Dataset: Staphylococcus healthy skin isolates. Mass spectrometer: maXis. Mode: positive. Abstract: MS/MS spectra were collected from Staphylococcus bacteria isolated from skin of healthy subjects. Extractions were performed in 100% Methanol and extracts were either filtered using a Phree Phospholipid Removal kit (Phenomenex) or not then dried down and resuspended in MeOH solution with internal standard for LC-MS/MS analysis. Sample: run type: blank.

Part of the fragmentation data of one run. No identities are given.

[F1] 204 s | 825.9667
strong (>30%): 825.9599
medium (5-30%): 180.9278 264.8765 226.1187 581.9523 202.0849 459.2136 376.1273 237.1225 257.1286 337.9072 247.0956 539.9442 307.9044 395.1148 233.1171 247.9297 572.6863

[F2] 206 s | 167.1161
strong (>30%): 167.1186 162.0084
medium (5-30%): 143.9890 151.1052 84.9591 149.0529 139.1008

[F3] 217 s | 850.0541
strong (>30%): 808.0143 850.0570 808.9978
medium (5-30%): 523.9460 227.9231 452.9328 319.9363 563.9578 92.0271 695.9872 228.1700 391.9272 317.9378 338.8178 649.8371 644.0105 245.9370 411.9392

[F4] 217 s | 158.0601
strong (>30%): 158.0611
medium (5-30%): 106.9983 81.9626 106.9815

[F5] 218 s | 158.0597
strong (>30%): 158.0624
medium (5-30%): 130.0762 150.9887
weak (<5%): 77.0528

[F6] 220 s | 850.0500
strong (>30%): 808.0009 809.0100
medium (5-30%): 850.0440 523.9581 655.9614 563.9650 675.9346 543.9744 675.9834 275.8782 166.0258 416.9218 401.1803 807.8740 342.9174 319.9257 235.9512 273.0578

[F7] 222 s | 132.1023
strong (>30%): 132.1002 86.0921

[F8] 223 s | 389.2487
strong (>30%): 389.2469
medium (5-30%): 285.1770 350.0930 177.0471 385.2037 159.0920 347.9604 149.0190 347.1212

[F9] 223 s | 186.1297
strong (>30%): 163.1135 186.1303 181.1268
medium (5-30%): 145.1004 164.1126 111.1139 75.0274 142.0966 146.1122 181.0742 128.0878 181.9578 182.1222 167.1055 148.9390

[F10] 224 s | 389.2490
strong (>30%): 389.2481
medium (5-30%): 111.0397 149.0211 186.9749 387.2300 195.1279 243.0462 192.8454
weak (<5%): 328.2125 375.1602

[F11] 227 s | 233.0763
strong (>30%): 233.0788
medium (5-30%): 161.0981 131.0136 173.0845 160.9531

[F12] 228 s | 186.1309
strong (>30%): 163.1158 186.1288
medium (5-30%): 145.1099 182.1270 164.1136 163.0804 181.1208 93.0389 127.0922 123.1143 174.9693 86.0636 181.9530
weak (<5%): 162.9871
